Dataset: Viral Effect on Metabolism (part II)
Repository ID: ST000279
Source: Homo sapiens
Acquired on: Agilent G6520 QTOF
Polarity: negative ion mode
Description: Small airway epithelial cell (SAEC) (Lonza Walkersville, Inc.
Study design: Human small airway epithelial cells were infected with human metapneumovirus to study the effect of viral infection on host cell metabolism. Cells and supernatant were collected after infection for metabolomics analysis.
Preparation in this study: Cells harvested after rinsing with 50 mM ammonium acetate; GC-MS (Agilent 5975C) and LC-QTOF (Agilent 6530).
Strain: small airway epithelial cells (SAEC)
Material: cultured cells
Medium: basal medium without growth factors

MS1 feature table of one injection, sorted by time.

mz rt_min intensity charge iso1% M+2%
448.986 24.29 1.0e3 - - -
132.936 24.31 2.9e3 - - -
114.926 24.34 1.6e3 - - -
434.970 24.34 1.5e3 - - -
196.906 24.37 1.5e3 - - -
271.030 24.39 1.8e3 - - -
364.890 24.39 1.2e3 - - -
297.028 24.39 1.1e3 - - -
214.914 24.41 2.1e3 - - -
176.978 24.42 1.0e3 - - -
260.919 24.44 1.7e3 - - -
414.873 24.46 2.4e3 - - -
254.906 24.46 1.4e3 - - -
398.862 24.47 2.0e3 - - -
134.972 24.47 1.9e3 - - -
256.236 24.49 2.4e3 - - -
253.070 24.49 1.8e3 - - -
227.200 24.49 1.1e3 - - -
253.220 24.49 1.1e3 - - -
691.976 24.49 9.9e2 - - -
271.026 24.51 1.8e3 - - -
196.903 24.52 1.3e3 - - -
276.221 24.52 1.1e3 - - -
286.047 24.54 1.1e3 - - -
475.303 24.54 1.0e3 - - -
271.082 24.59 1.0e3 - - -
271.030 24.61 1.9e3 - - -
412.824 24.61 1.9e3 - - -
312.988 24.61 1.6e3 - - -
254.908 24.62 1.3e3 - - -
354.855 24.62 1.0e3 - - -
395.867 24.64 2.2e3 - - -
337.235 24.64 1.1e3 - - -
116.996 24.66 1.1e3 - - -
473.844 24.67 1.3e3 - - -
272.883 24.72 1.0e3 - - -
318.887 24.74 1.5e3 - - -
270.934 24.76 1.1e3 - - -
259.921 24.79 2.1e3 - - -
196.907 24.81 1.3e3 - - -
195.032 24.81 1.1e3 - - -
254.957 24.81 1.0e3 - - -
338.896 24.82 3.1e3 - - -
176.930 24.82 2.3e3 - - -
254.905 24.82 1.5e3 - - -
578.814 24.86 1.2e3 - - -
456.830 24.91 2.0e3 - - -
439.879 24.94 1.1e3 - - -
276.222 24.94 1.1e3 - - -
275.106 25.02 1.4e3 - - -
312.896 25.02 1.2e3 - - -
195.033 25.02 1.1e3 - - -
196.904 25.04 1.4e3 - - -
196.994 25.07 1.3e3 - - -
461.289 25.09 1.2e3 - - -
271.080 25.12 1.1e3 - - -
450.313 25.14 1.0e3 - - -
500.838 25.21 1.1e3 - - -
216.918 25.21 1.0e3 - - -
356.994 25.22 2.5e3 - - -
259.921 25.22 2.0e3 - - -
98.952 25.24 1.7e3 - - -
255.020 25.26 1.0e3 - - -
325.022 25.27 1.2e3 - - -
116.998 25.31 1.0e3 - - -
247.055 25.36 3.4e3 - - -
176.931 25.36 2.3e3 - - -
196.903 25.36 1.4e3 - - -
435.283 25.37 1.4e3 - - -
195.030 25.37 1.1e3 - - -
276.222 25.37 1.0e3 - - -
609.350 25.39 1.5e3 - - -
121.130 25.39 1.4e3 - - -
256.236 25.41 2.2e3 - - -
270.881 25.42 2.1e3 - - -
473.278 25.42 1.3e3 - - -
983.998 25.44 1.3e3 - - -
448.265 25.44 9.9e2 - - -
432.265 25.46 1.2e3 - - -
167.025 25.47 1.1e3 - - -
447.273 25.49 1.8e3 - - -
254.907 25.49 1.5e3 - - -
881.025 25.49 1.3e3 - - -
430.833 25.51 1.3e3 - - -
204.913 25.51 1.2e3 - - -
330.997 25.54 1.6e3 - - -
380.901 25.56 1.3e3 - - -
311.901 25.56 1.3e3 - - -
196.904 25.59 1.8e3 - - -
358.880 25.61 1.7e3 - - -
132.997 25.61 1.4e3 - - -
116.998 25.61 1.2e3 - - -
263.039 25.64 1.3e3 - - -
706.993 25.67 1.1e3 - - -
448.268 25.74 1.1e3 - - -
352.857 25.76 2.6e3 - - -
196.907 25.77 1.6e3 - - -
198.954 25.77 1.2e3 - - -
176.974 25.77 1.1e3 - - -
286.048 25.79 1.3e3 - - -
214.914 25.81 2.5e3 - - -
255.023 25.82 1.3e3 - - -
364.237 25.82 1.1e3 - - -
94.981 25.84 1.2e3 - - -
450.314 25.86 1.1e3 - - -
254.905 25.89 1.5e3 - - -
195.034 25.91 1.3e3 - - -
534.807 25.92 2.1e3 1 41 -
263.042 25.96 1.2e3 - - -
276.932 25.99 9.9e2 - - -
274.881 26.01 2.6e3 - - -
442.868 26.01 1.1e3 - - -
248.971 26.02 1.5e3 - - -
198.954 26.02 1.3e3 - - -
271.079 26.04 1.2e3 - - -
380.898 26.04 1.2e3 - - -
270.934 26.04 1.1e3 - - -
176.980 26.06 1.1e3 - - -
475.841 26.07 1.8e3 - - -
253.067 26.07 1.7e3 - - -
263.037 26.09 1.5e3 - - -
215.036 26.09 1.0e3 - - -
167.024 26.11 1.2e3 - - -
311.903 26.14 1.2e3 - - -
297.027 26.17 1.2e3 - - -
984.005 26.17 1.0e3 - - -
171.138 26.19 1.2e3 - - -
196.996 26.19 1.2e3 - - -
177.044 26.21 3.4e3 1 13 -
293.890 26.21 2.5e3 - - -
287.911 26.22 1.2e3 - - -
370.867 26.24 2.7e3 - - -
288.911 26.24 2.2e3 - - -
263.039 26.24 1.4e3 - - -
275.105 26.27 1.4e3 - - -
132.998 26.27 1.0e3 - - -
390.964 26.27 9.9e2 - - -
435.286 26.29 1.6e3 - - -
364.888 26.31 1.4e3 - - -
476.838 26.31 1.2e3 - - -
294.889 26.34 2.2e3 - - -
983.993 26.36 1.2e3 - - -
354.855 26.37 1.1e3 - - -
216.919 26.39 1.2e3 - - -
234.923 26.41 3.3e3 - - -
461.293 26.41 1.1e3 - - -
380.903 26.44 1.5e3 - - -
339.028 26.44 9.9e2 - - -
196.904 26.47 1.7e3 - - -
781.472 26.51 1.3e3 - - -
116.997 26.51 1.2e3 - - -
180.995 26.52 1.0e3 - - -
232.177 26.52 1.0e3 - - -
345.013 26.54 1.7e3 - - -
255.024 26.54 1.1e3 - - -
168.964 26.57 1.3e3 - - -
783.443 26.57 1.0e3 - - -
165.137 26.57 1.0e3 - - -
783.438 26.59 1.0e3 - - -
462.282 26.61 1.1e3 - - -
931.527 26.61 9.8e2 - - -
249.028 26.62 2.3e3 - - -
337.237 26.62 1.4e3 - - -
198.959 26.62 1.2e3 - - -
1177.239 26.62 1.1e3 - - -
341.028 26.62 1.0e3 - - -
1041.040 26.62 1.0e3 - - -
137.937 26.64 1.9e3 - - -
625.390 26.64 1.3e3 - - -
327.014 26.66 1.4e3 - - -
307.012 26.66 1.4e3 - - -
116.999 26.66 1.2e3 - - -
198.955 26.69 1.5e3 - - -
464.295 26.69 1.1e3 - - -
359.203 26.69 9.9e2 - - -
138.940 26.71 2.3e3 - - -
330.997 26.71 2.0e3 - - -
419.274 26.71 1.6e3 - - -
406.247 26.71 1.5e3 - - -
420.257 26.71 1.2e3 - - -
345.085 26.71 1.1e3 - - -
756.457 26.71 1.0e3 - - -
235.112 26.71 1.0e3 - - -
495.290 26.72 1.1e3 - - -
174.059 26.74 3.6e3 - - -
423.276 26.74 2.2e3 1 39 -
608.382 26.74 1.8e3 - - -
301.236 26.74 1.6e3 - - -
462.289 26.74 1.6e3 - - -
492.323 26.74 1.4e3 - - -
417.270 26.76 2.0e3 - - -
176.930 26.76 1.4e3 - - -
548.293 26.76 1.2e3 - - -
571.250 26.76 1.1e3 - - -
457.285 26.76 1.0e3 - - -
364.238 26.77 2.8e3 - - -
347.212 26.77 2.3e3 - - -
304.170 26.77 2.0e3 - - -
474.280 26.77 1.5e3 - - -
511.284 26.77 1.4e3 - - -
392.243 26.77 1.2e3 - - -
617.360 26.77 1.2e3 - - -
263.044 26.77 1.1e3 - - -
491.282 26.77 9.8e2 - - -
583.343 26.79 3.0e3 - - -
409.279 26.79 2.0e3 - - -
254.022 26.79 1.9e3 - - -
490.308 26.79 1.6e3 - - -
404.234 26.79 1.5e3 - - -
415.281 26.79 1.5e3 - - -
699.428 26.79 1.1e3 - - -
464.288 26.79 1.0e3 - - -
230.989 26.81 3.4e3 - - -
448.269 26.81 2.5e3 - - -
755.456 26.81 2.1e3 1 48 -
418.254 26.81 1.9e3 - - -
757.428 26.81 1.4e3 - - -
451.311 26.81 1.4e3 - - -
538.330 26.81 1.3e3 - - -
617.370 26.81 1.2e3 - - -
773.467 26.81 1.2e3 - - -
515.276 26.81 1.2e3 - - -
444.252 26.81 9.9e2 - - -
599.378 26.82 3.5e3 - - -
271.030 26.82 3.2e3 - - -
391.250 26.82 2.6e3 - - -
477.330 26.82 2.1e3 - - -
430.247 26.82 1.3e3 - - -
564.344 26.82 1.3e3 - - -
593.339 26.82 1.2e3 - - -
478.311 26.82 1.1e3 - - -
637.364 26.82 1.0e3 - - -
1119.907 26.84 2.3e3 3 156 -
419.271 26.84 2.2e3 - - -
234.925 26.84 1.9e3 - - -
610.350 26.84 1.8e3 - - -
487.650 26.84 1.6e3 - - -
495.286 26.84 1.5e3 - - -
389.268 26.84 1.3e3 - - -
621.352 26.84 1.3e3 - - -
318.262 26.86 3.3e3 1 18 -
450.313 26.86 3.2e3 - - -
489.283 26.86 2.3e3 - - -
565.325 26.86 1.9e3 - - -
499.279 26.86 1.9e3 - - -
624.404 26.86 1.8e3 - - -
255.023 26.86 1.6e3 - - -
420.264 26.86 1.5e3 - - -
517.282 26.86 1.4e3 - - -
232.179 26.86 1.4e3 - - -
663.345 26.86 1.3e3 - - -
533.261 26.86 1.0e3 - - -
365.231 26.87 2.9e3 1 30 -
1088.515 26.87 2.7e3 - - -
414.253 26.87 2.6e3 - - -
1088.612 26.87 2.1e3 - - -
1088.212 26.87 2.0e3 - - -
1119.794 26.87 1.9e3 3 156 -
445.285 26.87 1.8e3 - - -
1088.815 26.87 1.7e3 - - -
625.393 26.87 1.6e3 1 64 -
460.308 26.87 1.6e3 - - -
1008.225 26.87 1.5e3 - - -
287.222 26.87 1.5e3 - - -
563.355 26.87 1.5e3 - - -
318.149 26.87 1.5e3 - - -
1088.906 26.87 9.9e2 - - -
1120.353 26.89 3.0e3 - - -
1120.450 26.89 1.9e3 - - -
775.432 26.89 1.6e3 - - -
989.373 26.89 1.5e3 - - -
502.345 26.89 1.3e3 - - -
584.333 26.89 1.2e3 - - -
291.214 26.89 1.2e3 - - -
537.332 26.89 1.2e3 - - -
444.971 26.91 3.3e3 - - -
592.332 26.91 2.3e3 1 54 -
497.287 26.91 1.9e3 - - -
199.170 26.91 1.6e3 - - -
286.047 26.91 1.6e3 - - -
650.414 26.91 1.3e3 - - -
517.290 26.91 1.3e3 - - -
286.099 26.91 1.1e3 - - -
145.033 26.91 1.1e3 - - -
473.282 26.92 3.3e3 - - -
430.973 26.92 3.1e3 - - -
494.968 26.92 2.6e3 - - -
261.128 26.92 1.6e3 - - -
404.232 26.92 1.5e3 - - -
299.217 26.92 1.1e3 - - -
396.861 26.92 1.0e3 - - -
594.961 26.94 3.2e3 - - -
544.965 26.94 2.7e3 - - -
132.997 26.94 2.0e3 - - -
480.969 26.94 2.0e3 - - -
436.281 26.94 1.8e3 - - -
490.303 26.94 1.7e3 - - -
617.359 26.94 1.4e3 - - -
600.377 26.94 1.4e3 - - -
627.361 26.94 1.3e3 - - -
287.046 26.94 1.3e3 - - -
446.269 26.94 1.2e3 - - -
488.287 26.94 1.1e3 - - -
644.957 26.96 2.7e3 - - -
530.966 26.96 1.9e3 - - -
220.065 26.96 1.8e3 - - -
236.175 26.96 1.7e3 - - -
611.349 26.96 1.3e3 - - -
513.287 26.96 1.2e3 - - -
465.285 26.96 1.1e3 - - -
429.263 26.96 9.9e2 - - -
432.265 26.97 2.7e3 - - -
475.301 26.97 2.2e3 - - -
1002.323 26.97 2.0e3 1 47 -
171.138 26.97 1.9e3 - - -
291.104 26.97 1.8e3 - - -
635.363 26.97 1.4e3 - - -
195.034 26.97 1.4e3 - - -
194.978 26.97 1.3e3 - - -
257.926 26.97 1.2e3 - - -
603.347 26.97 1.2e3 - - -
350.110 26.97 1.2e3 - - -
637.352 26.97 1.1e3 - - -
268.156 26.97 1.1e3 - - -
463.295 26.99 3.5e3 1 38 -
180.997 26.99 1.5e3 - - -
580.963 26.99 1.4e3 - - -
278.154 26.99 1.3e3 - - -
492.325 26.99 9.8e2 - - -
487.284 27.01 2.6e3 - - -
192.070 27.01 2.0e3 - - -
445.290 27.01 1.8e3 - - -
327.016 27.01 1.6e3 - - -
334.144 27.01 1.4e3 - - -
228.205 27.01 1.2e3 - - -
401.287 27.01 1.1e3 - - -
601.353 27.01 1.1e3 - - -
293.179 27.02 3.2e3 - - -
297.153 27.02 2.3e3 - - -
419.277 27.02 2.0e3 - - -
437.269 27.02 1.4e3 - - -
168.969 27.02 1.2e3 - - -
134.976 27.02 1.1e3 - - -
269.248 27.02 1.0e3 - - -
451.305 27.02 1.0e3 - - -
241.218 27.04 2.0e3 - - -
566.314 27.04 1.6e3 - - -
369.102 27.04 1.4e3 - - -
311.170 27.04 1.3e3 - - -
297.198 27.04 1.3e3 - - -
485.271 27.04 1.2e3 - - -
392.244 27.04 1.2e3 - - -
235.110 27.04 1.0e3 - - -
262.075 27.06 1.8e3 - - -
915.499 27.06 1.1e3 1 61 -
665.335 27.06 1.1e3 - - -
650.422 27.06 9.9e2 - - -
489.289 27.07 2.3e3 - - -
483.267 27.07 1.4e3 2 39 -
225.076 27.07 1.2e3 - - -
456.250 27.07 1.0e3 - - -
210.918 27.09 2.2e3 - - -
457.273 27.09 1.3e3 - - -
471.269 27.09 1.2e3 - - -
470.255 27.11 2.2e3 - - -
365.109 27.11 1.8e3 - - -
513.668 27.11 1.5e3 - - -
415.279 27.11 1.4e3 - - -
967.537 27.11 1.2e3 1 64 65
321.204 27.11 1.1e3 - - -
361.190 27.12 1.3e3 - - -
471.263 27.14 1.4e3 - - -
444.255 27.14 1.0e3 - - -
389.282 27.14 1.0e3 - - -
248.050 27.14 9.9e2 - - -
202.054 27.16 2.5e3 - - -
291.102 27.16 1.9e3 - - -
538.324 27.16 1.1e3 - - -
341.028 27.17 1.2e3 - - -
501.665 27.19 2.9e3 2 43 -
566.311 27.19 1.2e3 - - -
488.292 27.19 1.0e3 - - -
1004.338 27.21 1.5e3 1 48 -
419.263 27.21 1.3e3 - - -
415.272 27.22 1.3e3 - - -
271.078 27.24 1.9e3 - - -
499.271 27.24 1.2e3 - - -
224.166 27.24 1.1e3 - - -
234.923 27.26 1.6e3 - - -
286.099 27.26 1.1e3 - - -
215.035 27.26 1.1e3 - - -
307.012 27.27 1.6e3 - - -
116.999 27.27 1.4e3 - - -
460.302 27.27 1.3e3 - - -
457.284 27.27 1.0e3 - - -
583.340 27.29 1.6e3 - - -
388.133 27.29 1.2e3 - - -
377.189 27.29 1.0e3 - - -
196.995 27.31 2.8e3 - - -
191.021 27.31 1.5e3 - - -
